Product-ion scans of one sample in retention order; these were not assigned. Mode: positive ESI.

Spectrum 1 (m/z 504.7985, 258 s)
m/z (Th): 503.2668 480.7462 400.2770 398.8607 354.3366 313.0442 290.1696 253.1627 237.1279 224.1320 218.1251 205.1453 202.1208 191.1256 184.1201 177.1071 175.0126 161.1177 153.0663 151.0793 147.1062 136.0784 133.1115 133.0849 117.0896 104.0771 103.0736 101.0572 99.0809 89.0599 87.0475 85.0655
abundance: 0.157 0.124 0.134 0.140 0.119 0.122 0.130 0.153 0.115 0.128 0.119 0.223 0.144 0.256 0.130 0.279 0.127 0.156 0.140 0.133 0.521 0.269 0.112 0.451 0.375 0.178 1.000 0.110 0.149 0.202 0.141 0.115

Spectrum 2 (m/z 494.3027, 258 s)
m/z (Th): 492.7829 492.2961 480.8057 477.2385 472.9268 451.2463 442.3298 423.2233 414.7561 398.8188 368.2356 367.3656 355.2498 325.2243 310.9261 287.8169 287.2072 283.1746 279.1834 267.1512 245.1269 224.1292 221.1438 209.1347 206.0918 184.1185 177.1149 165.1104 148.1037 147.1015 133.0853 117.0892 104.0747 103.0757 89.0581 87.0420
abundance: 0.247 0.219 0.143 0.085 0.117 0.085 0.084 0.124 0.139 0.096 0.086 0.122 0.089 0.096 0.101 0.120 0.124 0.119 0.155 0.086 0.084 0.140 0.098 0.090 0.089 0.111 0.184 0.085 0.137 0.359 0.096 0.139 0.085 1.000 0.093 0.116

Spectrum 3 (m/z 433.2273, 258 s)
m/z (Th): 431.2573 431.2018 415.2385 399.2528 397.2163 388.8803 382.0079 381.9198 375.2174 371.2177 349.6503 343.1452 337.1120 328.1980 317.1698 278.8979 277.0874 271.9343 271.1169 270.1262 267.1354 253.1084 251.0633 248.0802 245.1368 237.1114 227.1220 220.1433 211.1017 189.1313 189.1107 183.0677 171.1102 153.0892 133.0827 109.0615
abundance: 0.754 0.648 1.000 0.937 0.711 0.429 0.451 0.394 0.578 0.810 0.458 0.394 0.416 0.697 0.423 0.444 0.648 0.465 0.613 0.535 0.578 0.620 0.521 0.521 0.846 0.571 0.916 0.725 0.486 0.747 0.958 0.676 0.916 0.472 0.465 0.831

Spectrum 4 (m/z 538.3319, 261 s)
m/z (Th): 536.8216 536.7106 536.3186 535.7959 535.3207 502.7470 488.3215 484.7971 476.2967 450.9227 441.2664 433.2490 382.1180 338.8877 337.8567 331.0453 316.3866 293.1932 285.1664 265.0898 244.1674 231.1156 225.0426 221.1322 208.1523 191.1409 177.1131 161.1149 147.1339 147.0940 133.0856 117.0898 104.0783 103.0735 95.0478 89.0583
abundance: 0.789 0.187 1.000 0.126 0.190 0.158 0.140 0.162 0.119 0.120 0.133 0.142 0.126 0.117 0.123 0.122 0.166 0.139 0.158 0.114 0.237 0.146 0.116 0.187 0.175 0.145 0.263 0.177 0.145 0.236 0.182 0.246 0.162 0.965 0.156 0.216

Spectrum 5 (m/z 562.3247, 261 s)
m/z (Th): 559.3245 558.8275 547.5024 539.3486 508.3628 483.9556 363.1970 357.0737 344.0991 342.0580 326.1919 323.8227 307.1388 253.1632 225.1603 221.1402 217.1173 211.1465 207.1418 205.1419 199.1258 191.1242 177.1116 161.1178 157.0816 148.1049 147.0997 133.0824 127.0733 117.0876 107.0684 104.0797 103.0747 90.0620 89.0594 87.0812
abundance: 0.094 0.053 0.078 0.059 0.062 0.086 0.052 0.064 0.058 0.062 0.078 0.059 0.054 0.049 0.054 0.075 0.062 0.068 0.069 0.076 0.053 0.090 0.123 0.140 0.064 0.052 0.402 0.055 0.100 0.139 0.068 0.055 1.000 0.068 0.195 0.051

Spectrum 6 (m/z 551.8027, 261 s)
m/z (Th): 549.3549 549.3126 549.2738 548.8419 548.3179 539.3111 529.7766 478.0473 467.3576 411.9284 411.2673 400.3505 351.1974 339.1369 327.6806 309.1724 309.1022 296.8521 281.1137 272.0785 263.1176 253.1109 194.1223 191.1291 188.1020 177.1116 165.0902 160.0875 147.0993 137.0963 133.0879 132.1081 121.0891 117.0910 103.0759 87.0403
abundance: 0.351 0.385 0.127 0.330 0.130 0.131 0.136 0.141 0.134 0.121 0.124 0.127 0.126 0.126 0.150 0.144 0.120 0.117 0.162 0.185 0.133 0.178 0.165 0.126 0.139 0.376 0.121 0.153 0.407 0.156 0.382 0.133 0.130 0.707 1.000 0.144

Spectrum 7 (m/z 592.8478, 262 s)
m/z (Th): 591.3242 590.3972 559.6868 551.3187 521.4660 502.1482 495.9245 478.7693 477.2686 477.2351 451.0616 449.2447 439.8355 430.7734 425.1148 395.2089 389.1907 383.8405 305.7000 263.1231 224.1393 199.0925 191.1250 183.0762 177.1138 161.1174 147.0994 133.0979 117.0882 103.0736
abundance: 0.417 0.587 0.254 0.196 0.301 0.216 0.201 0.232 0.230 0.210 0.208 0.203 0.252 0.223 0.208 0.254 0.270 0.221 0.246 0.442 0.221 0.359 0.214 0.225 0.469 0.319 1.000 0.234 0.223 0.893

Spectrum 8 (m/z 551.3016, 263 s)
m/z (Th): 549.3152 548.8452 548.8087 538.5258 535.4247 527.9885 521.8015 480.8094 477.0472 476.2621 465.9575 461.1475 446.8945 433.4522 429.8437 379.8072 368.8569 344.1327 334.9571 325.0958 309.2162 309.1598 259.1443 232.0987 221.1443 221.1080 219.1437 202.1226 190.0864 167.0630 153.0530 133.9805 124.0756 117.0927 104.0781 103.0737
abundance: 0.866 0.524 0.765 0.692 0.638 0.658 0.658 0.618 0.477 0.477 0.490 0.598 0.470 0.658 0.712 0.658 0.497 0.477 0.463 0.571 0.879 0.839 0.732 0.551 0.705 0.497 1.000 0.671 0.658 0.490 0.483 0.692 0.886 0.705 0.604 0.873

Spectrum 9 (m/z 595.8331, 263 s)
m/z (Th): 593.8858 593.3586 592.8685 592.3332 584.3656 579.0532 530.3005 496.2947 459.3303 448.7582 436.1954 434.2799 407.1067 373.2493 327.1993 323.2069 301.1640 294.1913 288.6877 268.1496 267.1319 247.1576 231.1590 206.1354 191.1256 191.0714 184.1140 177.1122 161.1111 147.1014 133.0839 118.0911 117.0906 103.0742 101.0605 89.0564
abundance: 0.134 0.746 0.390 0.218 0.124 0.161 0.161 0.150 0.138 0.144 0.121 0.136 0.123 0.210 0.180 0.137 0.127 0.190 0.143 0.138 0.151 0.137 0.147 0.141 0.190 0.130 0.244 0.393 0.194 0.592 0.529 0.164 0.175 1.000 0.140 0.337

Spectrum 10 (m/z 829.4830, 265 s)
m/z (Th): 827.9292 826.5685 825.9631 825.5639 799.7064 767.0015 764.0136 704.6973 697.6981 669.8710 668.3614 666.0998 623.1721 621.7319 584.4302 583.9188 550.3865 545.3180 506.0511 441.0708 436.2453 434.9898 425.2157 387.1501 340.1255 339.1248 297.2260 285.1334 265.1058 263.0238 257.0983 209.0790 201.0577 145.1063 132.0982 89.0578
abundance: 0.606 0.923 0.909 0.535 0.578 0.831 0.606 0.747 0.556 0.563 0.606 0.648 0.535 1.000 0.789 0.824 0.719 0.535 0.676 0.705 0.613 0.627 0.563 0.578 0.613 0.705 0.592 0.592 0.627 0.542 0.528 0.993 0.733 0.676 0.782 0.676

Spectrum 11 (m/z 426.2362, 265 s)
m/z (Th): 424.3146 424.2401 423.9123 423.7656 420.2511 414.7436 408.3253 400.9281 379.3393 369.8431 369.1203 367.1777 361.8842 349.1541 341.1314 319.3768 314.8440 300.8803 268.1877 261.1154 255.1503 253.2174 233.1446 227.0591 225.1264 191.1310 167.1033 161.1203 140.0693 123.0789 103.0742 89.0582
abundance: 0.952 0.743 0.561 0.513 0.396 0.545 0.444 0.497 0.486 0.465 0.390 0.609 0.513 0.417 0.390 0.364 0.326 0.438 0.364 0.502 0.305 0.358 0.529 0.556 0.374 0.412 0.535 0.545 0.406 0.615 0.770 1.000

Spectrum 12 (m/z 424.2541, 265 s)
m/z (Th): 407.2313 406.1956 402.8843 378.8493 376.7203 367.2074 362.9012 357.2458 335.8591 335.1364 332.9002 329.8736 317.2406 305.8407 294.1432 293.1242 288.9119 282.1762 265.1578 242.1702 222.1247 209.1363 195.1087 177.1079 165.0998 161.1101 157.0846 148.0991 135.0777 133.0993 133.0783 129.0900 117.1184 117.0883 103.0733 89.0634
abundance: 0.206 0.131 0.139 0.146 0.184 0.129 0.166 0.166 0.129 0.142 0.162 0.151 0.136 0.178 0.159 0.248 0.152 0.161 0.186 0.186 0.144 0.156 0.142 0.161 0.159 0.172 0.144 0.181 0.146 0.188 0.184 0.161 0.167 0.152 1.000 0.174

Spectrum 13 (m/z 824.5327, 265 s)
m/z (Th): 818.1308 694.7759 682.7997 661.0715 650.7076 623.7085 609.7042 574.6818 492.1277 465.2161 432.2869 394.1237 373.1477 370.0302 361.1316 331.1080 327.1187 326.1795 326.1245 326.0480 318.2080 309.1075 301.1747 298.1900 295.1136 285.1346 269.2207 249.1677 245.8912 225.0879 223.0906 211.0746 203.1069 167.0703 161.1350 133.0791
abundance: 0.706 0.363 0.318 0.318 0.483 0.338 0.343 0.353 0.423 0.358 0.463 0.403 0.398 0.328 0.353 0.358 0.323 0.696 1.000 0.373 0.353 0.308 0.383 0.398 0.333 0.348 0.378 0.483 0.318 0.542 0.398 0.577 0.448 0.911 0.338 0.303

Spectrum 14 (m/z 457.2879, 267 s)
m/z (Th): 455.2745 454.3087 451.2541 415.2516 393.2169 370.8650 368.8347 360.8586 341.2135 316.8661 302.2157 297.1775 267.1804 261.1031 245.0707 238.9687 224.1549 219.1192 191.1315 187.1295 179.1205 177.1105 175.1347 175.0965 167.0991 161.1183 159.0766 153.0901 147.1003 133.0872 131.0714 121.0903 117.0931 111.0737 104.0983 103.0726
abundance: 0.184 0.118 0.159 0.160 0.162 0.195 0.111 0.098 0.101 0.115 0.102 0.168 0.115 0.144 0.105 0.128 0.118 0.096 0.260 0.157 0.117 0.322 0.125 0.210 0.192 0.201 0.099 0.125 0.443 0.446 0.096 0.105 0.108 0.159 0.127 1.000

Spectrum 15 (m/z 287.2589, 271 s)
m/z (Th): 270.2438 227.2178 226.2148 86.1033
abundance: 0.274 0.163 1.000 0.041

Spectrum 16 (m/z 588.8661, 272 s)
m/z (Th): 587.3517 551.3012 544.3305 500.4717 447.2400 403.2406 379.2082 373.2152 367.2281 347.2012 315.1733 297.1873 283.1783 277.0828 275.1686 266.1827 235.1576 224.1259 191.1234 187.1125 177.1657 177.1113 161.1167 147.0993 133.0848 129.0892 129.0651 127.0797 118.0954 117.0904 104.0768 103.0743 101.0900
abundance: 0.454 0.070 0.065 0.070 0.085 0.079 0.068 0.078 0.109 0.081 0.061 0.080 0.068 0.060 0.101 0.063 0.069 0.069 0.236 0.113 0.068 0.272 0.289 0.848 0.318 0.102 0.079 0.084 0.081 0.675 0.060 1.000 0.072

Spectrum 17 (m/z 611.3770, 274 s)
m/z (Th): 609.8668 609.3625 604.3968 581.3394 553.3181 552.2624 524.3399 452.2554 442.2003 404.2289 357.8328 341.8541 309.1944 308.1595 297.1973 285.1633 283.1724 267.1846 263.1467 259.1796 246.1452 224.1583 224.1313 209.1420 191.1247 189.1190 179.1250 178.1178 177.1120 161.1156 147.1012 133.0853 117.0913 103.0737 89.0572 87.0794
abundance: 0.794 0.813 0.128 0.147 0.178 0.112 0.108 0.131 0.124 0.148 0.120 0.122 0.113 0.122 0.145 0.104 0.135 0.200 0.117 0.164 0.105 0.104 0.165 0.109 0.174 0.128 0.165 0.112 0.290 0.293 0.383 0.673 0.423 1.000 0.131 0.122

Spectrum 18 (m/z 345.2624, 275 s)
m/z (Th): 227.2180 226.2157
abundance: 0.119 1.000

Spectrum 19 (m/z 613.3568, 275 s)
m/z (Th): 611.3112 610.3536 536.7696 505.0062 483.2683 469.8279 442.3048 431.8180 427.1028 409.3234 394.8295 378.8583 375.1756 372.1588 369.8440 342.9301 287.1467 245.0642 242.8879 239.1349 238.1532 235.1502 231.1396 201.0923 195.1178 191.1244 163.0328 147.1008 133.0872 127.0728 117.1247 117.0914 113.0590 103.0757 101.0922 89.0509
abundance: 0.282 0.295 0.211 0.263 0.310 0.221 0.229 0.248 0.201 0.211 0.238 0.204 0.199 0.241 0.290 0.224 0.260 0.216 0.233 0.273 0.285 0.206 0.310 0.206 0.275 0.214 0.221 0.948 0.614 0.248 0.221 0.332 0.494 1.000 0.206 0.211

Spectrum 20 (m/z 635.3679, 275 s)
m/z (Th): 633.4186 632.8882 632.3831 631.9451 631.8754 631.3607 616.2216 611.3534 610.3442 591.8066 581.0657 550.7823 468.7749 454.8009 450.7890 364.8645 337.8755 332.2168 322.0562 288.8873 253.1611 238.1495 237.1615 224.1308 219.1518 205.1267 193.1369 180.1045 177.1082 161.1158 147.0993 117.0887 117.0602 103.0747 90.0627 89.0606
abundance: 0.195 0.142 0.467 0.170 0.322 0.150 0.147 0.244 0.159 0.135 0.147 0.164 0.190 0.219 0.172 0.187 0.196 0.161 0.131 0.156 0.147 0.165 0.172 0.203 0.162 0.150 0.136 0.176 0.139 0.389 0.403 0.768 0.198 1.000 0.158 0.240

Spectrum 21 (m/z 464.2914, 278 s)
m/z (Th): 462.2715 458.3533 425.3018 416.9579 415.9499 411.2510 350.8831 347.1705 346.2433 346.2073 284.8631 279.1817 269.1082 267.1694 244.1619 208.1592 191.1302 177.1100 175.1336 161.1114 148.1087 147.1018 133.0852 124.0434 117.0904 117.0698 111.0764 104.0788 103.1187 103.0763 101.0585 90.0621 89.0587
abundance: 0.199 0.133 0.164 0.173 0.161 0.135 0.191 0.146 0.130 0.144 0.143 0.201 0.144 0.133 0.151 0.141 0.566 0.299 0.178 0.196 0.167 1.000 0.576 0.135 0.658 0.238 0.164 0.159 0.159 0.921 0.157 0.128 0.480

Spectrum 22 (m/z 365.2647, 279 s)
m/z (Th): 363.2498 363.2128 363.1904 358.7745 349.2008 349.1489 346.9846 345.1586 323.1633 318.1845 311.1665 307.2737 279.1057 274.9166 272.0688 271.2059 267.1736 267.1147 259.0825 258.1377 253.0863 251.1180 251.0708 248.1250 240.2226 235.0102 233.1029 233.0670 224.1183 210.1014 207.1020 179.0318 165.1121 139.0315 123.0343 117.0892
abundance: 0.391 0.592 0.746 0.609 0.373 0.367 0.545 0.491 0.509 0.426 0.414 1.000 0.692 0.320 0.616 0.337 0.385 0.639 0.402 0.651 0.373 0.385 0.361 0.503 0.432 0.716 0.604 0.396 0.550 0.781 0.420 0.373 0.361 0.426 0.568 0.438

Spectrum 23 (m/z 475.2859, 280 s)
m/z (Th): 461.2702 458.9701 430.4431 373.2324 365.0571 337.2246 333.1852 320.1777 292.8025 257.1408 253.1497 235.9067 209.1337 194.1174 191.1157 177.1103 175.0946 165.0942 161.1205 147.1020 145.1247 133.0848 117.0902 103.0749 89.0603 87.0786
abundance: 0.080 0.074 0.075 0.070 0.092 0.073 0.094 0.068 0.078 0.119 0.083 0.095 0.120 0.076 0.093 0.122 0.068 0.088 0.236 0.267 0.076 0.429 1.000 0.598 0.085 0.080

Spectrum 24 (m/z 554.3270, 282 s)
m/z (Th): 552.7907 552.3008 551.3182 531.3429 521.3067 482.5322 455.2810 399.2616 377.2132 283.1768 268.1626 267.1788 239.1399 224.1277 223.1548 217.1299 191.1255 187.1147 184.1193 177.1100 175.1293 165.1085 161.1177 151.0829 147.1003 145.0835 133.0852 117.0907 104.0796 103.0749 101.0587 99.0804 89.0573
abundance: 0.067 0.081 0.061 0.089 0.074 0.055 0.064 0.061 0.070 0.072 0.077 0.057 0.084 0.103 0.110 0.061 0.196 0.107 0.094 0.315 0.127 0.069 0.239 0.070 0.476 0.066 0.383 0.522 0.126 1.000 0.083 0.060 0.132

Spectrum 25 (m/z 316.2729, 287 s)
m/z (Th): 299.2779 298.2774 281.2662 280.2623 278.2542 264.1436 257.0698 251.2529 250.2531 214.2484 214.2181 198.1946 197.1879 183.1316 175.0886 121.1069
abundance: 0.045 0.193 0.096 1.000 0.079 0.047 0.052 0.044 0.209 0.041 0.067 0.044 0.077 0.040 0.045 0.041

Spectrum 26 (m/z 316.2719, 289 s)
m/z (Th): 299.2807 298.2738 281.2650 280.2631 278.2471 250.2486 197.1840
abundance: 0.068 0.217 0.159 1.000 0.061 0.119 0.047

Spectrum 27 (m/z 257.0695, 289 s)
m/z (Th): 240.2317 220.9310 167.0817 95.0825 90.0938
abundance: 0.587 0.697 0.486 1.000 0.872

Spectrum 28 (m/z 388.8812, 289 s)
m/z (Th): 387.2147 387.1385 370.8774 369.8686 368.8745 350.8557 349.8979 333.8625 333.1798 326.9228 323.2827 316.8806 314.8597 310.9124 304.1959 299.1702 297.8456 291.0353 275.8626 273.0622 270.1071 256.8860 250.9336 247.0809 236.8760 207.0497 205.1220 194.8837 180.0775 177.0918 172.0782 132.0714 131.0835 116.0728 110.0581 93.0682
abundance: 0.490 0.450 0.618 0.644 0.376 0.316 0.832 0.537 0.356 0.564 0.497 0.342 1.000 0.443 0.309 0.711 0.658 0.557 0.463 0.490 0.396 0.336 0.470 0.671 0.497 0.396 0.376 0.671 0.490 0.376 0.651 0.658 0.557 0.544 0.651 0.336

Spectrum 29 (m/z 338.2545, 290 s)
m/z (Th): 329.8839 323.1415 320.8011 302.9001 299.2903 292.9203 291.0706 287.9115 260.9229 258.0869 248.1262 246.0349 242.9117 111.0759 102.0544
abundance: 1.000 0.452 0.718 0.629 0.548 0.564 0.290 0.589 0.701 0.581 0.564 0.645 0.314 0.847 0.806

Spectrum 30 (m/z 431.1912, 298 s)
m/z (Th): 429.2776 429.2121 429.1636 428.9163 427.0294 415.3787 396.8499 392.8623 378.8675 367.8195 363.2106 358.0791 351.1921 343.2269 331.1868 329.1810 323.1144 321.9017 319.2377 300.8477 298.1306 297.1352 292.9129 271.2076 251.1652 227.1264 227.0591 191.1279 177.1127 158.1158 153.0947 134.0687 133.0837 133.0629 110.9717 103.0737
abundance: 0.283 0.170 0.374 0.164 0.179 0.252 0.255 0.243 0.301 0.273 0.213 0.158 0.201 0.195 0.207 0.204 0.176 0.492 0.298 0.179 0.301 0.407 0.161 0.170 0.188 0.231 0.243 0.252 0.413 0.346 0.237 0.231 0.903 1.000 0.240 0.225

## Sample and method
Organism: Homo sapiens
MS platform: maXis
Clinical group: healthy
Material: facial skin swab
Method: C18 reverse phase, ESI positive, maXis
Extract: ethanol-water 1:1
Project: Shiseido skin samples
Tags: skin, beauty products
